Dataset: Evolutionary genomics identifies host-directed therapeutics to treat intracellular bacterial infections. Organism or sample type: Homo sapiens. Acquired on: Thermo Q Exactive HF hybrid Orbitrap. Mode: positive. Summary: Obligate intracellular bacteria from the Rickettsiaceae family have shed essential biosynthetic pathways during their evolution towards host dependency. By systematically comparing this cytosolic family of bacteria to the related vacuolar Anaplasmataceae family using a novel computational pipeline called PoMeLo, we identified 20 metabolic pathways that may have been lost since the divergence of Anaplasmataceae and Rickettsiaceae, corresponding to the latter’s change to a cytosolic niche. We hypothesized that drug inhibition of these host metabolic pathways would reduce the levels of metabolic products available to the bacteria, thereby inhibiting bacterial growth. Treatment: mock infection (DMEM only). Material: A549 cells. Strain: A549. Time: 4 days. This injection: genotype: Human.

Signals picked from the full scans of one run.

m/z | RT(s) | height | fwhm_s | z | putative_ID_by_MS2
172.9562 | 63 | 1.1e7 | 19 | - |
118.0651 | 63 | 5.9e6 | 3 | - |
174.9532 | 63 | 3.1e6 | 19 | - |
144.9820 | 63 | 2.3e8 | 2 | 1 |
207.1590 | 63 | 1.3e7 | 2 | - | C10H23O4+
121.9661 | 63 | 8.4e6 | 2 | - |
163.1328 | 63 | 7.5e6 | 3 | 1 |
105.9538 | 63 | 5.1e6 | 2 | - |
112.1120 | 63 | 4.3e6 | 5 | - |
149.0596 | 63 | 3.9e6 | 2 | - |
161.0742 | 63 | 3.4e6 | 2 | - |
143.9590 | 63 | 3.1e6 | 21 | - |
190.1259 | 63 | 5.8e7 | 2 | 1 | C9H20NOS+
249.1694 | 63 | 5.5e6 | 2 | 1 |
266.1960 | 63 | 4.1e6 | 3 | 1 |
228.1956 | 64 | 4.7e6 | 2 | 1 |
113.0596 | 64 | 2.2e7 | 2 | 1 | C6H9O2+
236.1491 | 64 | 2.0e7 | 2 | 1 | C10H22NO5+
219.1225 | 64 | 1.4e7 | 2 | 1 | C10H19O5+
113.9637 | 64 | 5.7e6 | 4 | 1 |
241.1044 | 64 | 3.7e6 | 2 | - |
280.1753 | 65 | 1.1e7 | 2 | 1 | C12H26NO6+
263.1487 | 65 | 4.3e6 | 2 | 1 |
74.0964 | 65 | 6.2e6 | 9 | - |
183.1015 | 65 | 3.7e6 | 2 | 1 |
309.2269 | 67 | 6.4e6 | 2 | 1 | C15H33O6+
326.2535 | 67 | 5.8e6 | 2 | 1 |
251.1851 | 67 | 1.2e8 | 2 | 1 | C12H27O5+
273.1670 | 67 | 8.4e6 | 2 | 1 |
268.2117 | 68 | 6.2e6 | 2 | 1 |
174.1488 | 68 | 3.7e6 | 3 | 1 | C9H20NO2+
141.9585 | 68 | 2.4e7 | 2 | - |
341.2797 | 68 | 1.7e7 | 2 | 1 | CUDA (internal standard), C19H36N2O3 [M+H]+
97.9687 | 68 | 3.9e6 | 5 | - |
135.1015 | 68 | 2.6e7 | 2 | 1 |
152.1280 | 68 | 3.8e6 | 2 | - |
110.0200 | 69 | 1.9e7 | 8 | - |
179.1277 | 70 | 1.4e7 | 2 | 1 |
196.1544 | 70 | 5.1e6 | 2 | 1 | C8H22NO4+
240.1440 | 70 | 4.2e6 | 2 | - | C9H22NO6+
110.0200 | 70 | 2.0e7 | 3 | - |
141.9585 | 70 | 2.7e7 | 3 | 1 |
223.1538 | 70 | 3.3e6 | 2 | - | C10H23O5+
97.9687 | 71 | 4.3e6 | 4 | - |
98.5120 | 72 | 1.1e7 | 4 | - |
237.1694 | 72 | 6.2e6 | 3 | 1 | C11H25O5+
111.0202 | 72 | 4.7e6 | 12 | - |
193.1433 | 72 | 2.4e7 | 2 | 1 | C9H21O4+
210.1698 | 72 | 7.5e6 | 2 | 1 | C9H24NO4+
215.1252 | 72 | 5.6e6 | 2 | 1 |
180.9897 | 73 | 7.0e6 | 27 | - |
183.9889 | 73 | 4.8e6 | 35 | - |
181.0259 | 73 | 5.9e6 | 2 | - |
198.0524 | 73 | 4.7e6 | 2 | - | C5H13NO5P+
165.1120 | 73 | 3.1e6 | 2 | - |
141.9585 | 74 | 3.0e7 | 7 | - |
184.9854 | 74 | 2.4e7 | 20 | - |
209.1382 | 74 | 1.8e7 | 2 | 1 | C9H21O5+
226.1647 | 74 | 1.2e7 | 2 | 1 |
113.9637 | 74 | 6.6e6 | 6 | 1 |
186.1123 | 74 | 4.1e6 | 2 | 1 |
182.9850 | 74 | 1.1e8 | 34 | - |
328.9151 | 74 | 1.2e7 | 11 | 1 |
138.9952 | 74 | 1.2e7 | 16 | 1 |
186.9808 | 74 | 9.9e6 | 20 | - |
139.9878 | 74 | 8.4e6 | 17 | - |
154.9901 | 74 | 6.3e6 | 15 | - |
111.0202 | 74 | 5.2e6 | 3 | - |
125.0709 | 74 | 3.3e6 | 2 | - |
98.5120 | 75 | 1.2e7 | 5 | - |
74.0964 | 76 | 5.0e6 | 3 | - |
100.0757 | 76 | 1.7e7 | 3 | 1 |
111.0202 | 76 | 5.3e6 | 4 | - |
217.1182 | 76 | 4.4e6 | 2 | 1 | C9H17N2O4+
97.9687 | 77 | 3.9e6 | 2 | - |
291.1985 | 77 | 4.7e6 | 2 | 1 |
116.0706 | 77 | 3.9e6 | 2 | - |
223.1538 | 78 | 6.6e6 | 3 | 1 |
244.1906 | 78 | 2.6e7 | 2 | 1 | C13H26NO3+
226.1800 | 78 | 1.4e7 | 2 | 1 |
74.0964 | 78 | 4.9e6 | 3 | - |
97.9687 | 78 | 3.8e6 | 3 | - |
250.9723 | 79 | 1.0e7 | 2 | 1 |
134.0633 | 79 | 9.0e6 | 2 | 1 | C5H12NOS+
112.1120 | 79 | 4.3e6 | 6 | - | C7H14N+
291.9987 | 79 | 3.3e6 | 2 | 1 |
532.8773 | 79 | 3.3e6 | 2 | - |
139.9878 | 80 | 5.3e6 | 11 | - |
115.0946 | 80 | 3.4e6 | 1 | 1 |
141.9585 | 80 | 2.2e7 | 3 | - |
114.0913 | 81 | 1.1e8 | 2 | 1 |
112.1120 | 81 | 3.6e6 | 4 | - | C7H14N+
323.1421 | 81 | 4.9e6 | 2 | 1 | C16H23N2O3S+
230.1749 | 81 | 4.0e6 | 2 | - | C12H24NO3+
189.1484 | 81 | 1.6e7 | 2 | 1 | C10H21O3+
171.1378 | 81 | 1.4e7 | 2 | 1 | C10H19O2+
284.0577 | 81 | 5.2e6 | 2 | - |
450.2694 | 81 | 3.1e6 | 2 | - |
203.1025 | 81 | 3.1e6 | 2 | - | C8H15N2O4+
100.0757 | 82 | 1.8e7 | 2 | 1 |
209.1382 | 82 | 9.3e6 | 2 | - | C9H21O5+
170.1175 | 82 | 8.8e6 | 2 | - |
188.1280 | 82 | 6.1e6 | 2 | - |
281.0952 | 82 | 4.9e6 | 2 | - |
133.0760 | 82 | 4.9e6 | 2 | 1 |
368.4248 | 82 | 4.2e6 | 2 | 1 |
195.1225 | 83 | 3.7e8 | 2 | 1 |
212.1491 | 83 | 6.1e7 | 2 | 1 |
239.1487 | 83 | 3.5e7 | 2 | 1 | C10H23O6+
256.1752 | 83 | 2.9e7 | 2 | 1 | C10H22O6 [M+NH4]+
300.2014 | 83 | 2.6e7 | 2 | 1 |
732.5531 | 83 | 2.5e7 | 2 | 1 |
760.5842 | 83 | 2.0e7 | 2 | 1 | PC 34:1, C42H82NO8P [M+H]+
344.2277 | 83 | 1.7e7 | 2 | 1 |
388.2538 | 83 | 1.1e7 | 2 | 1 |
758.5687 | 83 | 8.9e6 | 2 | 1 |
706.5377 | 83 | 7.7e6 | 2 | 1 |
432.2800 | 83 | 7.4e6 | 2 | 1 |
283.1748 | 83 | 5.2e6 | 2 | - |
476.3063 | 83 | 5.1e6 | 2 | 1 |
718.5735 | 83 | 4.9e6 | 2 | 1 |
786.6000 | 83 | 4.7e6 | 2 | 1 |
133.0858 | 83 | 4.6e6 | 3 | - |
258.2789 | 83 | 3.8e6 | 2 | 1 |
730.5375 | 83 | 3.4e6 | 2 | 1 |
520.3325 | 83 | 3.3e6 | 2 | - |
177.1120 | 83 | 3.1e6 | 2 | - | C8H17O4+
230.2476 | 83 | 5.9e6 | 2 | 1 |
240.1803 | 83 | 4.9e6 | 2 | 1 |
97.9687 | 83 | 4.1e6 | 3 | - |
98.5120 | 83 | 1.7e7 | 4 | - |
150.0850 | 83 | 9.3e6 | 2 | 1 |
151.0964 | 84 | 7.8e7 | 2 | 1 | C6H15O4+
168.1229 | 84 | 3.5e7 | 2 | 1 |
110.0200 | 84 | 3.2e7 | 5 | - |
141.9585 | 84 | 2.5e7 | 3 | - |
113.9636 | 84 | 6.8e6 | 5 | - |
89.0597 | 84 | 5.3e6 | 3 | - |
330.9154 | 84 | 3.3e6 | 9 | 1 |
196.1545 | 84 | 3.2e6 | 2 | - |
123.0551 | 85 | 1.3e9 | 2 | 1 | Nicotinamide, C6H6N2O [M+H]+
124.0586 | 85 | 8.5e7 | 3 | 1 |
328.9150 | 85 | 1.6e7 | 7 | - |
181.9881 | 85 | 3.9e6 | 9 | - |
102.0913 | 85 | 3.6e6 | 2 | - |
287.8885 | 85 | 9.4e6 | 7 | 1 |
305.8990 | 85 | 3.2e6 | 7 | - |
79.0212 | 86 | 3.6e7 | 3 | 1 |
98.5120 | 86 | 1.1e7 | 3 | - |
112.1120 | 87 | 6.0e6 | 4 | - | C7H14N+
110.0201 | 87 | 1.6e7 | 3 | - |
130.1589 | 87 | 1.1e8 | 1 | - |
74.0964 | 88 | 7.3e6 | 8 | 1 |
141.9585 | 89 | 2.3e7 | 6 | 1 |
130.1530 | 89 | 5.7e6 | 2 | - |
130.1589 | 91 | 8.9e8 | 6 | - |
74.0964 | 93 | 5.6e6 | 1 | - |
123.0552 | 93 | 2.7e7 | 4 | - | Nicotinamide, C6H6N2O [M+H]+
141.9586 | 94 | 1.6e7 | 4 | - |
112.1120 | 95 | 4.4e6 | 2 | - | C7H14N+
172.9563 | 95 | 4.3e6 | 34 | 1 |
130.1589 | 98 | 5.8e8 | 2 | - |
141.9585 | 98 | 1.5e7 | 4 | - |
123.0552 | 99 | 2.0e7 | 3 | - | Nicotinamide, C6H6N2O [M+H]+
74.0964 | 99 | 5.9e6 | 8 | - |
112.1120 | 101 | 4.5e6 | 6 | - | C7H14N+
139.0502 | 101 | 4.6e6 | 20 | - |
130.1531 | 101 | 6.6e6 | 15 | - |
74.0964 | 101 | 6.0e6 | 4 | - |
130.1307 | 102 | 3.2e6 | 6 | - |
195.1226 | 102 | 1.5e7 | 8 | 1 |
130.1634 | 102 | 9.9e6 | 2 | - |
130.1859 | 103 | 3.3e6 | 4 | - |
130.1662 | 105 | 4.7e6 | 10 | - |
130.1496 | 105 | 3.6e6 | 3 | - |
123.0552 | 105 | 1.4e7 | 2 | - | Nicotinamide, C6H6N2O [M+H]+
74.0964 | 106 | 5.0e6 | 3 | - |
322.3061 | 107 | 4.6e6 | 5 | 1 |
130.1589 | 107 | 1.4e9 | 10 | 1 |
131.1623 | 107 | 1.2e8 | 10 | 1 |
199.9752 | 107 | 1.9e7 | 35 | - |
74.0964 | 108 | 6.2e6 | 2 | - |
112.1120 | 108 | 4.5e6 | 2 | - | C7H14N+
201.9756 | 109 | 4.0e6 | 35 | - |
74.0964 | 111 | 6.2e6 | 2 | - |
123.0552 | 111 | 5.7e6 | 5 | - | Nicotinamide, C6H6N2O [M+H]+
98.5120 | 112 | 3.2e6 | 4 | - |
112.1120 | 112 | 4.5e6 | 4 | - | C7H14N+
74.0964 | 113 | 6.1e6 | 3 | - |
180.1018 | 113 | 4.0e6 | 5 | - |
298.0966 | 115 | 1.4e7 | 8 | 1 | 5'-methylthioadenosine, C11H15N5O3S [M+H]+
74.0964 | 115 | 6.5e6 | 3 | - |
110.0200 | 115 | 5.5e6 | 4 | - |
241.0017 | 115 | 3.4e6 | 35 | - |
102.1277 | 115 | 3.2e6 | 8 | - | C6H16N+
141.9586 | 117 | 7.4e6 | 4 | - |
168.0655 | 117 | 6.6e6 | 25 | 1 | C8H10NO3+
112.1121 | 117 | 4.7e6 | 5 | - | C7H14N+
141.9586 | 121 | 6.8e6 | 5 | - |
112.1121 | 121 | 4.5e6 | 5 | - | C7H14N+
